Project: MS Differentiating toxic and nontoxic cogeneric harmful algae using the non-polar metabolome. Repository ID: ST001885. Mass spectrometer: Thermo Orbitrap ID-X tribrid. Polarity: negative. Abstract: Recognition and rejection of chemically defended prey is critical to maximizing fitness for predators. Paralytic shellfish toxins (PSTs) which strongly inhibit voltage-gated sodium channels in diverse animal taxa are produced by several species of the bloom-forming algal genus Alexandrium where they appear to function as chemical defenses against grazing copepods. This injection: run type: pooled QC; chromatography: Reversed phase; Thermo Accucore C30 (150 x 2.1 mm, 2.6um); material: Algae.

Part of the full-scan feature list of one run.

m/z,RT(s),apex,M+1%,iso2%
772.522,265,3.6e5,-,-
721.503,265,3.6e5,45,-
1027.566,265,3.4e5,72,-
1354.999,265,2.2e5,95,-
1347.958,265,2.0e5,103,38
607.458,265,1.8e5,-,-
997.519,265,1.7e5,-,-
480.451,265,1.6e5,-,-
367.264,265,1.6e5,-,-
821.534,265,1.5e5,84,-
784.496,265,1.4e5,-,-
728.547,265,1.4e5,-,-
678.551,265,1.3e5,-,-
537.490,265,1.3e5,-,-
1185.994,265,4.6e5,78,51
479.448,265,2.8e5,-,-
659.505,265,2.1e5,-,-
746.488,265,2.1e5,-,-
1099.664,265,2.0e5,93,-
797.558,265,2.0e5,-,-
987.522,265,1.8e5,-,-
1118.934,266,2.2e5,94,-
642.490,266,1.9e5,-,-
911.593,266,1.3e5,-,-
882.683,266,1.2e5,-,-
640.515,267,6.2e5,53,-
915.546,267,2.8e5,70,-
552.465,267,2.4e5,-,-
1437.066,267,1.3e5,105,-
1286.032,267,2.8e5,85,38
1043.560,267,1.7e5,-,-
800.553,267,1.5e5,-,-
731.522,267,1.3e5,44,-
801.557,267,1.2e5,-,-
689.511,268,3.0e5,48,-
815.506,268,2.1e5,40,-
1039.596,268,1.5e5,72,-
1367.055,268,1.3e5,-,-
677.547,268,3.3e5,-,-
688.425,268,2.9e5,-,-
847.444,268,2.8e5,-,-
689.547,268,1.8e5,-,-
1576.095,268,1.5e5,97,-
1372.031,268,1.5e5,-,-
902.567,268,1.3e5,-,-
1213.985,269,4.5e5,81,40
1125.680,269,4.1e5,63,29
1007.612,269,2.4e5,70,-
170.833,269,2.3e5,-,-
173.436,269,2.2e5,-,-
769.548,269,2.2e5,50,-
728.514,269,2.1e5,-,-
1548.078,269,1.7e5,106,-
793.514,269,1.7e5,-,-
706.435,269,1.6e5,-,-
630.487,269,1.4e5,-,-
439.252,269,7.4e5,14,-
837.529,269,4.7e5,59,29
1080.634,269,2.4e5,74,-
909.509,269,2.3e5,44,-
903.636,269,1.9e5,-,-
1103.729,269,1.9e5,-,-
864.548,269,1.9e5,-,-
523.359,269,1.8e5,-,-
755.531,269,1.8e5,-,-
1017.650,269,1.6e5,-,-
863.545,269,1.6e5,-,-
967.635,269,1.5e5,70,-
799.530,269,1.2e5,-,-
963.586,270,7.7e5,66,23
997.628,270,2.0e5,70,-
846.535,270,1.9e5,-,-
479.352,270,1.7e5,-,-
819.530,270,1.5e5,-,-
1371.027,270,1.5e5,-,-
1386.010,270,1.5e5,-,-
991.581,270,1.4e5,81,-
679.624,270,1.4e5,-,-
863.533,270,1.3e5,63,-
928.835,270,1.2e5,-,-
733.635,270,1.2e5,-,-
739.516,270,7.5e5,42,17
703.563,270,5.6e5,51,-
505.351,270,4.1e5,-,-
1155.987,270,3.2e5,66,-
705.531,270,2.9e5,30,-
735.651,270,2.2e5,42,-
777.661,270,2.0e5,33,-
159.975,270,1.9e5,-,-
993.649,270,1.7e5,-,-
621.429,270,1.7e5,-,-
991.634,270,1.6e5,-,-
719.619,270,1.6e5,-,-
749.666,270,1.5e5,-,-
677.609,271,6.1e5,54,-
586.505,271,4.6e5,32,-
649.614,271,3.9e5,37,-
691.563,271,3.1e5,56,-
933.539,271,2.6e5,-,-
481.463,271,2.5e5,-,-
771.451,271,2.2e5,61,-
1393.997,271,1.9e5,71,-
1254.967,271,1.5e5,-,-
704.547,272,4.7e5,49,-
631.458,272,4.4e5,48,-
1485.103,272,2.3e5,104,74
862.597,272,1.9e5,37,-
679.433,272,1.9e5,62,-
815.514,272,1.8e5,-,-
717.579,272,1.5e5,71,-
1243.934,272,1.4e5,-,-
563.504,272,1.4e5,-,-
405.071,272,1.2e5,-,-
293.176,272,4.8e5,-,-
1178.955,272,2.0e5,-,-
998.522,272,1.4e5,-,-
521.470,272,1.3e5,-,-
829.563,272,1.2e5,-,-
940.614,273,5.1e5,68,31
840.582,273,4.3e5,48,-
763.682,273,1.5e5,-,-
1600.223,273,1.3e5,98,-
1099.273,273,5.9e5,83,63
971.554,273,4.6e5,61,24
1269.950,273,4.0e5,91,-
1385.070,273,2.2e5,85,-
674.468,273,2.2e5,-,-
493.463,273,2.0e5,26,-
495.479,273,1.9e5,-,-
577.556,273,1.5e5,-,-
639.484,273,1.4e5,-,-
713.532,274,5.0e5,35,-
1297.943,274,4.2e5,79,43
788.545,274,2.7e5,60,-
555.441,274,2.6e5,45,-
953.652,274,2.4e5,80,-
691.624,274,1.8e5,-,-
1029.596,274,1.5e5,-,-
1323.942,274,1.6e5,83,-
1501.139,274,1.6e5,60,-
762.566,274,1.3e5,49,-
841.657,274,1.2e5,-,-
681.542,275,3.3e5,47,-
879.528,275,1.7e5,-,-
1601.169,275,1.3e5,81,-
800.589,275,7.3e5,47,12
549.490,275,2.4e5,39,-
647.500,276,2.4e5,-,-
1502.087,276,2.0e5,105,-
790.532,276,1.6e5,33,-
613.479,276,1.4e5,-,-
683.489,276,1.2e5,-,-
816.540,276,1.2e5,-,-
887.520,276,3.5e5,59,-
690.493,276,3.4e5,39,-
774.573,276,2.3e5,41,-
576.499,276,2.0e5,50,-
909.517,276,1.7e5,61,-
769.468,276,1.5e5,57,-
826.563,277,1.2e5,84,-
798.610,278,4.2e5,46,-
612.476,278,3.1e5,-,-
742.563,278,2.5e5,59,-
736.483,278,1.9e5,39,-
830.564,278,1.8e5,42,-
783.520,278,1.3e5,71,-
727.496,278,5.3e5,46,-
844.571,278,3.1e5,65,-
842.555,278,2.8e5,44,-
707.558,279,4.9e5,55,15
703.496,279,3.4e5,45,-
665.609,279,2.7e5,42,-
800.561,279,2.6e5,-,-
702.508,279,2.5e5,-,-
1132.627,279,2.4e5,74,-
879.578,279,1.4e5,-,-
969.524,279,1.3e5,74,-
823.550,279,1.2e5,-,-
803.528,279,6.7e5,70,15
759.521,279,2.6e5,58,-
802.531,279,2.0e5,-,-
749.492,279,2.0e5,46,-
873.498,279,1.8e5,65,-
901.566,279,1.4e5,72,-
734.519,279,1.3e5,-,-
780.509,280,1.7e5,-,-
644.493,280,4.2e5,35,-
849.574,280,1.3e5,69,-
173.435,281,1.8e5,-,-
751.694,281,1.6e5,47,-
1094.650,281,1.5e5,98,-
689.584,281,1.5e5,-,-
1311.081,281,1.5e5,69,-
628.512,281,1.4e5,-,-
798.512,281,1.4e5,70,-
1029.596,281,1.2e5,98,-
780.521,281,1.2e5,-,-
1242.016,282,3.7e5,87,32
760.504,282,3.1e5,50,-
1074.621,282,2.9e5,-,-
951.513,282,2.6e5,74,-
784.496,282,2.0e5,56,-
896.699,282,1.8e5,54,-
1656.163,282,1.8e5,115,67
656.506,282,1.7e5,-,-
748.514,282,1.5e5,-,-
580.494,282,1.2e5,-,-
674.517,283,7.0e5,44,34
743.532,283,5.7e5,47,46
1214.025,283,5.4e5,74,40
692.547,283,5.2e5,47,-
703.527,283,2.3e5,58,-
1110.966,283,1.6e5,74,-
1168.953,283,1.5e5,-,-
1170.003,283,1.4e5,65,-
1337.097,283,1.4e5,97,55
1213.028,283,1.3e5,-,-
843.672,283,1.3e5,-,-
1097.880,283,2.9e5,86,36
600.453,284,7.9e5,22,-
733.574,284,3.4e5,53,-
1365.057,284,2.3e5,60,-
673.521,284,2.0e5,-,-
937.611,284,1.4e5,-,-
669.436,284,3.0e5,56,-
1075.624,284,1.9e5,-,-
630.507,284,1.4e5,-,-
646.472,285,1.7e5,-,-
658.508,285,6.5e5,41,-
769.547,285,4.9e5,46,19
829.521,285,2.2e5,52,-
745.646,285,1.2e5,-,-
939.911,286,1.7e5,-,-
685.527,286,1.5e5,-,-
1161.976,286,8.0e5,68,27
924.657,286,5.6e5,69,19
565.456,286,4.8e5,-,-
867.545,286,2.7e5,59,-
1085.945,286,1.6e5,67,-
963.626,287,3.2e5,58,-
514.460,287,2.7e5,33,-
654.531,287,2.4e5,-,-
789.529,287,2.3e5,49,-
686.477,287,2.1e5,-,-
523.474,287,1.8e5,46,-
823.483,287,1.7e5,57,-
923.525,287,1.5e5,-,-
1240.021,287,1.4e5,-,-
699.476,288,5.5e5,55,29
627.464,288,2.8e5,34,-
795.563,288,2.0e5,64,-
567.510,288,1.5e5,49,-
821.500,288,1.5e5,-,-
1249.942,288,1.3e5,76,-
752.516,288,4.1e5,-,-
855.537,288,4.1e5,61,-
917.544,288,3.1e5,69,19
566.459,288,1.8e5,-,-
633.473,288,1.8e5,-,-
975.955,289,5.3e5,91,29
745.468,289,3.2e5,43,-
684.524,289,3.1e5,-,-
1124.660,289,2.3e5,62,31
844.595,289,1.8e5,-,-
705.640,289,1.3e5,59,-
856.579,289,1.3e5,-,-
979.667,289,1.2e5,59,-
830.592,289,3.0e5,52,-
663.629,289,2.2e5,53,-
649.614,289,2.2e5,52,-
626.492,289,1.8e5,38,-
1067.647,289,1.2e5,87,-
791.652,290,5.7e5,49,18
843.527,290,4.9e5,43,16
661.614,290,2.5e5,65,-
659.489,290,1.8e5,47,-
581.457,290,1.8e5,44,-
693.640,290,1.4e5,51,-
1275.958,290,1.3e5,53,-
649.460,290,1.2e5,52,-
493.464,290,1.2e5,-,-
566.478,290,5.9e5,49,-
702.500,290,4.9e5,-,-
637.461,290,2.6e5,39,-
513.457,290,2.5e5,-,-
842.555,290,1.6e5,66,-
844.571,290,1.6e5,53,-
423.007,290,1.4e5,-,-
248.961,291,3.9e5,-,-
391.001,291,1.7e5,-,-
591.471,291,1.6e5,-,-
689.500,291,1.3e5,-,-
345.104,291,2.4e5,-,-
704.508,291,1.8e5,67,-
174.956,291,1.3e5,-,-
1035.643,292,2.7e5,66,28
729.531,292,2.4e5,47,-
677.515,292,2.2e5,48,-
825.566,292,2.2e5,56,33
903.582,293,4.4e5,59,17
771.484,293,2.6e5,44,-
847.561,293,1.3e5,58,-
857.594,293,1.6e5,61,-
212.911,293,1.5e5,-,-
775.508,293,1.3e5,53,-
226.995,294,1.3e5,-,-
829.544,294,1.3e5,52,-
750.529,294,3.1e5,45,-
435.007,294,1.2e5,-,-
1013.550,295,2.5e5,67,24
355.019,295,1.8e5,-,-
606.510,295,1.7e5,-,-
291.008,296,1.9e5,-,-
487.020,296,1.5e5,-,-
624.521,296,5.2e5,39,-
721.468,296,3.4e5,36,-
1107.703,296,2.4e5,53,-
692.508,296,2.4e5,46,-
614.492,296,2.3e5,37,30
971.554,296,2.3e5,47,-
259.002,296,1.7e5,-,-
738.498,296,1.6e5,48,-
810.276,296,1.5e5,-,-
159.975,297,1.8e5,-,-
991.631,298,3.8e5,-,-
652.484,298,4.6e5,-,-
299.099,299,4.5e5,14,-
870.548,299,3.5e5,59,-
627.465,299,2.0e5,46,-
938.536,299,1.5e5,-,-
673.460,299,1.3e5,-,-
855.537,300,3.8e5,56,17
992.635,300,2.8e5,-,-
699.476,300,2.6e5,64,36
621.582,300,6.9e5,-,-
580.494,300,5.3e5,50,-
823.483,300,1.9e5,-,-
709.505,300,1.9e5,46,-
923.525,300,1.7e5,54,-
323.013,300,1.5e5,-,-
752.516,301,2.7e5,-,-
700.492,301,1.5e5,55,-
419.032,301,1.3e5,-,-
797.467,301,1.3e5,-,-
753.512,301,7.5e5,50,12
663.630,301,2.0e5,36,-
727.496,302,7.3e5,43,12
726.500,302,2.2e5,-,-
563.504,302,2.0e5,-,-
679.624,302,1.8e5,-,-
739.516,302,1.6e5,52,-
622.586,303,2.6e5,-,-
955.667,303,2.3e5,57,-
795.484,303,1.2e5,56,-
799.558,303,1.9e5,75,-
437.023,303,1.3e5,-,-
783.563,304,7.2e5,53,19
999.535,304,2.9e5,74,17
988.710,304,2.9e5,65,23
341.145,304,1.5e5,-,-
921.575,304,2.8e5,67,-
655.515,304,2.5e5,51,-
716.524,304,2.3e5,46,-
1013.550,304,1.9e5,86,-
814.561,304,1.9e5,46,-
706.563,304,1.6e5,-,-
1069.663,304,1.5e5,59,-
1025.550,304,1.4e5,60,-
659.489,305,3.8e5,-,-
1301.975,305,2.2e5,106,53
770.488,305,1.8e5,-,-
341.004,305,1.7e5,-,-
505.011,305,1.3e5,-,-
771.484,305,5.7e5,52,13
635.598,305,4.0e5,44,-
677.584,305,2.6e5,44,-
773.467,305,1.3e5,-,-
1005.683,306,4.2e5,71,28
605.588,306,2.8e5,53,-
787.558,306,1.5e5,37,-
1069.613,306,1.2e5,78,-
809.579,306,4.2e5,55,16
801.565,306,4.2e5,41,-
993.647,306,2.2e5,83,-
818.592,306,1.5e5,55,-
662.536,306,1.3e5,47,-
1173.292,307,4.1e5,89,83
703.599,307,3.1e5,44,18
1005.635,307,1.8e5,44,-
972.715,307,1.2e5,77,-
1036.647,307,4.5e5,-,-
639.484,307,3.0e5,51,-
981.524,307,2.2e5,75,-
799.482,307,1.2e5,-,-
728.515,308,1.8e5,-,-
204.989,308,1.5e5,-,-
593.082,308,1.3e5,-,-
276.992,308,1.2e5,-,-
729.512,309,7.6e5,56,11
779.652,309,2.9e5,72,-
